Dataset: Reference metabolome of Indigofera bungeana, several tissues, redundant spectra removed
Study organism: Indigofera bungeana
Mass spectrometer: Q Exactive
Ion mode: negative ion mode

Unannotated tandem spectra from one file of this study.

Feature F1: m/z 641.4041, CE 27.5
s [over 50%]: m/z 207.0996 211.1335 309.2071 313.1785
m [15 to 50%]: m/z 137.0962 171.1018
w [up to 15%]: m/z 59.0126 119.0856 125.0962 139.1121 183.1383 185.1176 193.0833 212.1373 245.1910 273.1862 291.1964 310.2105 314.1821 641.3994

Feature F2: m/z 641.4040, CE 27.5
s [over 50%]: m/z 211.1334 309.2070
m [15 to 50%]: m/z 111.0805 197.1177 219.0998 331.1886
w [up to 15%]: m/z 169.1227 183.1385 212.1365 233.1154 253.0928 291.1967 310.2102 447.2219 479.3728 641.4005

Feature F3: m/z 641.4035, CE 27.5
s [over 50%]: m/z 211.1334
m [15 to 50%]: m/z 171.1019 207.0996 309.2071 313.1784
w [up to 15%]: m/z 137.0963 183.1382 212.1370 253.0923 291.1965 641.4048

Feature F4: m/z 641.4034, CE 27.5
s [over 50%]: m/z 211.1335
m [15 to 50%]: m/z 97.0283 309.2072
w [up to 15%]: m/z 137.0962 171.1021 183.1385 193.0842 207.0998 212.1368 233.1159 253.0927 313.1789 331.1524 331.1893 641.4070

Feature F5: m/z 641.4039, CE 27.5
s [over 50%]: m/z 207.0997 211.1334 309.2071 313.1785
m [15 to 50%]: m/z 137.0961 171.1019
w [up to 15%]: m/z 69.0333 119.0855 125.0961 139.1122 183.1384 185.1175 193.0841 212.1370 245.1910 273.1852 291.1961 295.1679 310.2112 314.1811 641.4052

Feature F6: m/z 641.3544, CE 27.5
s [over 50%]: m/z 211.1334
w [up to 15%]: m/z 183.1383 212.1369 253.0928 447.2236

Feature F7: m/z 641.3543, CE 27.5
s [over 50%]: m/z 211.1333
w [up to 15%]: m/z 183.1383 212.1368 253.0926

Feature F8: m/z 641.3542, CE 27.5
s [over 50%]: m/z 211.1334
w [up to 15%]: m/z 183.1384 212.1367 253.0926

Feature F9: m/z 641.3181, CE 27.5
s [over 50%]: m/z 335.2227
m [15 to 50%]: m/z 57.0332 99.0440 125.0233
w [up to 15%]: m/z 59.0125 101.0233 305.0886 317.2125 336.2262 641.3182

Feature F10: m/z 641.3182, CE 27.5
s [over 50%]: m/z 335.2227
m [15 to 50%]: m/z 57.0333 99.0440 125.0234
w [up to 15%]: m/z 59.0125 101.0232 336.2260 641.3208

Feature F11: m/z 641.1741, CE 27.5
s [over 50%]: m/z 193.0136
m [15 to 50%]: m/z 59.0126 125.0235 151.0028 175.0033 178.9977 301.0357
w [up to 15%]: m/z 57.0333 83.0126 107.0129 135.0441 137.0233 153.0182 165.0182 191.0341 194.0168 215.0341 235.1187 257.0460 302.0395 303.0402 319.0460

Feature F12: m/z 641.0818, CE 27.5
s [over 50%]: m/z 116.9275 523.1457
m [15 to 50%]: m/z 125.0235 169.0135 209.0814
w [up to 15%]: m/z 59.0125 71.0125 99.9247 117.9276 165.0914 209.1172 313.0571 524.1486

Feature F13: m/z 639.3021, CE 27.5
s [over 50%]: m/z 301.2172
w [up to 15%]: m/z 302.2206 639.3007

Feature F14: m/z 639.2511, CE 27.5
s [over 50%]: m/z 595.2603
m [15 to 50%]: m/z 59.0125 71.0126 75.0075 85.0283 87.0440 113.0233 596.2650
w [up to 15%]: m/z 57.0334 72.9918 73.0282 87.0075 89.0232 99.0077 101.0233 125.0236 175.0239

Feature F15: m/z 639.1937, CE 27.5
s [over 50%]: m/z 301.0350 639.1952
m [15 to 50%]: m/z 59.0125 71.0125 75.0075 85.0283 93.0333 113.0232 119.0491 121.0285 134.0363 149.0233 150.0312 151.0028 151.0389 163.0391 165.0548 178.9977 193.0498 249.0611 319.0829 463.0879

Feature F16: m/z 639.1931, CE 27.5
s [over 50%]: m/z 59.0125 125.0234 285.0399 303.0513
m [15 to 50%]: m/z 175.0395 177.0183
w [up to 15%]: m/z 57.0331 65.0020 71.0126 73.0283 83.0126 101.0232 123.0440 151.0029 151.0388 153.0183 161.0449 169.0139 178.9979 199.0393 217.0498 249.1340

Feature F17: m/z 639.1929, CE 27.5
s [over 50%]: m/z 59.0125 125.0233 285.0400
m [15 to 50%]: m/z 175.0393 177.0187 303.0509
w [up to 15%]: m/z 57.0332 71.0125 83.0126 101.0233 149.0232 151.0027 151.0389 152.0106 153.0184 178.9978 199.0393 217.0501 241.0501 249.1340 275.0572 286.0452

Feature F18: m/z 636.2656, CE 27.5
s [over 50%]: m/z 206.0816
m [15 to 50%]: m/z 58.0285 147.0440 164.0708
w [up to 15%]: m/z 70.0285 165.0546 207.0848 301.0354

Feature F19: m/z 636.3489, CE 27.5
s [over 50%]: m/z 59.0125 141.0160
w [up to 15%]: m/z 480.3071

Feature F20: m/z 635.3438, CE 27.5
s [over 50%]: m/z 59.0125
m [15 to 50%]: m/z 78.9577 497.2912
w [up to 15%]: m/z 121.0282 152.9950 171.1018 498.2948 515.3006

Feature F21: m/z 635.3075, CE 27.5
s [over 50%]: m/z 635.3061
m [15 to 50%]: m/z 125.0235 168.0058 169.0135
w [up to 15%]: m/z 59.0126 71.0126 72.9918 78.9577 95.0124 107.0129 111.0076 123.0079 124.0152 136.9870 139.0027 140.0108 141.0178 151.0031 211.0244 271.0464 399.1288 483.0757

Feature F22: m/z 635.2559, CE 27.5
s [over 50%]: m/z 591.2661
m [15 to 50%]: m/z 59.0125 71.0126 75.0075 85.0283 113.0233 592.2692
w [up to 15%]: m/z 57.0332 72.9917 73.0282 87.0075 89.0231 99.0076 101.0234 173.0444

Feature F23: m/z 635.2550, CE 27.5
s [over 50%]: m/z 591.2658
m [15 to 50%]: m/z 59.0126 71.0126 75.0075 85.0282 113.0233
w [up to 15%]: m/z 57.0333 72.9919 87.0075 96.9589 99.0076 101.0234 125.0235 169.0130 175.0241 592.2695 617.2592

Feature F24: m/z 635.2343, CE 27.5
s [over 50%]: m/z 57.0332
m [15 to 50%]: m/z 99.0440 101.0233 166.0262 181.0498 573.2349
w [up to 15%]: m/z 81.0333 137.0234 151.0028 417.1553 491.1922 533.2021

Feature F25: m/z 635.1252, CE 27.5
s [over 50%]: m/z 88.9868
m [15 to 50%]: m/z 60.9918
w [up to 15%]: m/z 282.0532 297.0766 483.1873

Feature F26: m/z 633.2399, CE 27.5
s [over 50%]: m/z 589.2501
m [15 to 50%]: m/z 59.0125 71.0125 75.0074 85.0282 96.9590 113.0232
w [up to 15%]: m/z 57.0332 72.9917 73.0282 87.0075 99.0075 101.0232 125.0235 590.2551

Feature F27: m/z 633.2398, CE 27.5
s [over 50%]: m/z 589.2496
m [15 to 50%]: m/z 59.0125 71.0125 75.0074 85.0282 113.0232 193.0500
w [up to 15%]: m/z 72.9919 73.0283 87.0076 89.0231 99.0076 101.0233 119.0490 131.0338 134.0363 163.0387 173.0447 590.2535

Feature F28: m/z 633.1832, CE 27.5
s [over 50%]: m/z 119.0492 163.0392 457.1353
m [15 to 50%]: m/z 72.9918 134.0363 193.0500
w [up to 15%]: m/z 59.0125 96.9591 113.0231 125.0234 149.0599 160.0157 161.0237 175.0392 178.0264 439.1245 458.1394 633.1828

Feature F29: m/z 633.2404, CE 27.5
s [over 50%]: m/z 589.2502
m [15 to 50%]: m/z 59.0125 71.0126 75.0075 85.0283 113.0234
w [up to 15%]: m/z 57.0333 72.9918 73.0283 87.0074 99.0076 101.0234 590.2539

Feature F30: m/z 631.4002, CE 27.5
s [over 50%]: m/z 145.0285 631.4002
m [15 to 50%]: m/z 117.0334 132.0571
w [up to 15%]: m/z 78.9578 121.0284 131.0490 175.0393

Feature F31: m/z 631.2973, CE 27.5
s [over 50%]: m/z 631.2985
m [15 to 50%]: m/z 59.0126 71.0125 75.0075 85.0283 113.0234
w [up to 15%]: m/z 57.0332 72.9919 73.0282 83.0126 87.0076 89.0232 95.0127 96.9590 99.0076 101.0235 117.0179 125.0234 137.0236 165.0183 175.0238 181.0494

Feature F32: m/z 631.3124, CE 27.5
s [over 50%]: m/z 195.0656
m [15 to 50%]: m/z 151.0756 219.0658
w [up to 15%]: m/z 81.0333 111.0440 125.0235 196.0694 237.0766 631.3098

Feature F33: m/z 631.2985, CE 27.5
s [over 50%]: m/z 631.2974
m [15 to 50%]: m/z 59.0125 71.0125 75.0075 85.0282 113.0233
w [up to 15%]: m/z 57.0332 72.9918 87.0076 89.0232 99.0075 101.0230 115.0024 121.0286 135.0292 150.0312 161.0238 165.0547 179.0342 194.0576 195.0651 209.0812

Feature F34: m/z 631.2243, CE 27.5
s [over 50%]: m/z 85.0283 113.0233 193.0347 587.2345
m [15 to 50%]: m/z 59.0125 71.0125 72.9919 73.0282 75.0075 87.0075 96.9589 235.0455 379.0881 397.0982
w [up to 15%]: m/z 89.0230 97.0285 99.0077 101.0231 103.0028 125.0235 175.0245 588.2372

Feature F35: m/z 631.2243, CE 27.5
s [over 50%]: m/z 59.0125
m [15 to 50%]: m/z 147.0807 479.1233
w [up to 15%]: m/z 71.0126 125.0236 150.0316 165.0540 169.0135 191.0706 313.0561 316.0199

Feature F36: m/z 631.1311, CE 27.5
s [over 50%]: m/z 163.0756
m [15 to 50%]: m/z 59.0126 122.0361
w [up to 15%]: m/z 125.0231 137.0233 154.0255 169.0132 193.0133 207.0654 267.0874 479.1198

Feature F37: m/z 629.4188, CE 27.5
s [over 50%]: m/z 295.2277
m [15 to 50%]: m/z 311.1685
w [up to 15%]: m/z 183.0114 195.1383 277.2173 296.2311 629.4114

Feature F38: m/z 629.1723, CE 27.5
s [over 50%]: m/z 121.0284
m [15 to 50%]: m/z 59.0125 71.0125 75.0074 85.0282 113.0233 585.1823
w [up to 15%]: m/z 57.0332 72.9917 87.0076 99.0076 122.0318 209.0814 463.1466 586.1857

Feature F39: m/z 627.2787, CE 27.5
s [over 50%]: m/z 78.9578 152.9950 627.2789
m [15 to 50%]: m/z 151.0755 241.0116 311.2226
w [up to 15%]: m/z 59.0125 71.0125 96.9684 101.0231 125.0232 129.0907 136.0520 181.1228 197.1178 199.1335 211.1338 223.0011 293.2120 315.0482 599.1544

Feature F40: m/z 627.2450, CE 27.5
s [over 50%]: m/z 166.0264 181.0499 387.1452 417.1555
m [15 to 50%]: m/z 151.0027
w [up to 15%]: m/z 57.0334 59.0125 78.9578 99.0440 101.0231 109.0282 125.0235 137.0235 152.9955 205.0503 220.0731 221.0817 372.1205 387.1062 388.1497 402.1296 418.1583

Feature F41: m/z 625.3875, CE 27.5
s [over 50%]: m/z 171.1019 275.2015 293.2123
m [15 to 50%]: m/z 121.1013 590.3915 607.3677
w [up to 15%]: m/z 59.0126 70.0180 71.0126 89.0232 119.0340 231.2116 276.2039 294.2144 503.2651 608.3719 625.3867

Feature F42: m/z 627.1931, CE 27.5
s [over 50%]: m/z 193.0136
m [15 to 50%]: m/z 125.0235 175.0030 301.0357
w [up to 15%]: m/z 57.0333 59.0125 71.0126 83.0128 85.0285 101.0235 109.0283 137.0233 139.0394 151.0028 152.0103 153.0184 165.0187 178.9976 191.0349 215.0347 257.0461 319.0466

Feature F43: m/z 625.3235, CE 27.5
s [over 50%]: m/z 319.2277
m [15 to 50%]: m/z 57.0333 99.0440 125.0234
w [up to 15%]: m/z 59.0125 101.0233 320.2310 625.3228

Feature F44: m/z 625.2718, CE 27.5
s [over 50%]: m/z 209.1178
m [15 to 50%]: m/z 59.0126 227.1284 397.1349 415.1462
w [up to 15%]: m/z 71.0125 83.0488 85.0282 89.0232 101.0231 113.0233 125.0234 163.1119 210.1210 235.0818 463.0899

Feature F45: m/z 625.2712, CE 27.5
s [over 50%]: m/z 183.1382 625.2709
m [15 to 50%]: m/z 59.0125
w [up to 15%]: m/z 71.0125 85.0281 87.0075 89.0231 101.0233 113.0231 119.0339 125.0233 165.1277 184.1421 227.1284 397.1349 415.1452

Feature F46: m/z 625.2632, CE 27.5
s [over 50%]: m/z 78.9578 152.9949 625.2618
m [15 to 50%]: m/z 197.1177 241.0115 309.2074
w [up to 15%]: m/z 59.0125 71.0124 96.9684 111.0804 113.0232 125.0235 169.1220 209.1173 211.1339 223.0010 315.0487

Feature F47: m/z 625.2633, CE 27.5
s [over 50%]: m/z 152.9949 625.2661
m [15 to 50%]: m/z 78.9578 241.0114 309.2069
w [up to 15%]: m/z 59.0126 71.0125 89.0229 96.9686 101.0232 119.0493 123.0076 125.0230 151.0028 163.0392 169.0128 195.1382 221.1537 223.0001 291.1960 315.0479 473.2755

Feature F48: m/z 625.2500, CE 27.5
s [over 50%]: m/z 59.0125 93.0334 137.0233
m [15 to 50%]: m/z 71.0124 85.0281 125.0231 181.0859 197.1179 241.1083 383.0979 401.1073
w [up to 15%]: m/z 57.0331 73.0282 101.0232 113.0232 137.0961 169.0132 179.1068 361.1678 402.1106 505.2083 544.2718

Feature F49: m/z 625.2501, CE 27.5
s [over 50%]: m/z 59.0125

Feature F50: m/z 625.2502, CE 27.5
s [over 50%]: m/z 59.0125 625.2499
m [15 to 50%]: m/z 137.0963 181.0863 197.1177 241.1076 401.1450
w [up to 15%]: m/z 57.0333 71.0125 73.0282 85.0285 101.0233 113.0235 119.0857 161.0448 161.0964 179.1068 223.0970 269.1038

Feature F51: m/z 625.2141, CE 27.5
s [over 50%]: m/z 59.0125 93.0334 137.0235 625.2135
m [15 to 50%]: m/z 181.0865 197.1178 241.1078 383.0991 401.1086
w [up to 15%]: m/z 57.0333 71.0126 73.0281 85.0282 101.0233 113.0233 125.0231 137.0962 169.0131 179.1066 223.0966 544.2694 544.7736

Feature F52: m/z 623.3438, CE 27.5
s [over 50%]: m/z 387.2539 405.2643 623.3433
m [15 to 50%]: m/z 59.0125 71.0126 101.0232 235.0819 369.2432
w [up to 15%]: m/z 73.0283 85.0283 87.0075 89.0232 113.0232 145.0494 161.0444 315.2688 325.2530 341.2464 343.2646 359.2582 388.2573 406.2685

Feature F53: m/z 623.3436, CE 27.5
s [over 50%]: m/z 387.2542 405.2645 623.3438
m [15 to 50%]: m/z 59.0125 71.0126 101.0233 235.0822 369.2438
w [up to 15%]: m/z 73.0283 83.0126 85.0282 87.0074 89.0232 113.0233 145.0496 161.0443 325.2538 341.2483 343.2634 359.2593 388.2559 406.2681

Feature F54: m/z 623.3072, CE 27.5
s [over 50%]: m/z 317.2120
m [15 to 50%]: m/z 57.0333 99.0440 125.0235
w [up to 15%]: m/z 59.0125 101.0233 305.0879 318.2156 331.2270 623.3068

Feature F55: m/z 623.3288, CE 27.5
s [over 50%]: m/z 59.0125 231.1599
m [15 to 50%]: m/z 71.0125 85.0283 113.0235
w [up to 15%]: m/z 57.0332 72.9917 73.0283 75.0074 89.0231 99.0077 101.0233 109.0281 116.9274 123.0802 125.0234 137.0962 149.0961 167.1072 181.0499 305.1601 519.3196

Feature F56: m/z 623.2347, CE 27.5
s [over 50%]: m/z 151.0392 387.1450
m [15 to 50%]: m/z 136.0156 151.0029 166.0263 181.0499 413.1450
w [up to 15%]: m/z 59.0125 71.0125 85.0284 88.9867 125.0234 137.0243 191.0347 221.0809 251.0919 357.0977 357.1356 369.1347 372.1207 388.1485 593.2230

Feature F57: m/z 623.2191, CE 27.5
s [over 50%]: m/z 59.0125
m [15 to 50%]: m/z 71.0126 75.0074 85.0282 113.0233 249.0611 255.0298 267.0724 270.0531 285.0769 475.2191 519.2070 579.2294
w [up to 15%]: m/z 72.9918 73.0282 87.0074 89.0232 95.0126 99.0075 101.0230 271.0588 519.3191

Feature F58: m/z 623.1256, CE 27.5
s [over 50%]: m/z 285.0405
m [15 to 50%]: m/z 113.0234
w [up to 15%]: m/z 59.0125 71.0126 85.0283 175.0240 286.0442 327.0511 447.0933

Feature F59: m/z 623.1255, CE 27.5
s [over 50%]: m/z 301.0353
m [15 to 50%]: m/z 151.0028
w [up to 15%]: m/z 107.0127 113.0234 121.0286 163.0027 178.9979 255.0295 302.0390 623.1250

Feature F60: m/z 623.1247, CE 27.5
s [over 50%]: m/z 301.0352
m [15 to 50%]: m/z 151.0028
w [up to 15%]: m/z 85.0282 107.0127 109.0285 113.0234 121.0285 163.0031 178.9979 255.0293 302.0396 623.1260

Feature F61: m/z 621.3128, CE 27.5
s [over 50%]: m/z 59.0125 577.3224
w [up to 15%]: m/z 70.0078 71.0126 73.0283 85.0280 89.0230 96.9590 101.0230 113.0236 457.2804 578.3251

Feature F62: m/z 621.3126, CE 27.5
s [over 50%]: m/z 59.0125 577.3225
w [up to 15%]: m/z 71.0125 73.0281 83.0126 85.0281 101.0234 137.0235 223.1331 397.1355 439.2680 457.2834 578.3257

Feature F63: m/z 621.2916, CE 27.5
s [over 50%]: m/z 167.0341
m [15 to 50%]: m/z 123.0441 191.0342
w [up to 15%]: m/z 81.0334 125.0235 209.0450
